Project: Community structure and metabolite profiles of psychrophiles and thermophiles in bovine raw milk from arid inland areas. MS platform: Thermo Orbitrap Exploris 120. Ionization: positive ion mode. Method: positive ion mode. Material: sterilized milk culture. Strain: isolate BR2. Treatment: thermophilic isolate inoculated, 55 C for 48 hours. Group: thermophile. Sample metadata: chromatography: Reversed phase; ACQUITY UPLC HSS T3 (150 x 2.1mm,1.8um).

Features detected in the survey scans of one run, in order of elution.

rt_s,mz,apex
1,182.996,8.5e4
2,247.468,5.0e4
2,182.975,5.5e4
3,113.971,5.8e4
4,102.013,7.4e4
6,355.934,4.6e4
6,201.977,4.6e4
7,168.473,4.8e4
7,128.951,3.3e5
7,154.475,7.0e4
7,125.973,5.1e4
8,299.890,1.1e5
8,158.986,2.5e5
8,249.914,1.5e5
8,188.979,1.3e5
8,317.901,1.1e5
8,165.991,6.6e4
8,278.411,4.9e4
8,158.969,5.2e4
9,299.913,1.4e5
9,135.970,1.1e5
9,117.980,9.3e4
9,111.015,5.0e4
9,296.864,4.8e4
9,101.012,2.0e5
9,142.992,1.9e5
9,119.957,1.2e5
10,278.898,3.3e5
10,147.971,1.3e5
10,285.911,7.1e4
10,113.519,6.4e4
10,275.900,5.5e4
10,303.895,5.1e4
10,132.532,4.7e4
10,283.912,1.2e5
10,570.715,5.5e4
10,161.970,4.5e5
10,292.377,1.9e5
10,158.953,8.9e4
10,148.971,6.2e4
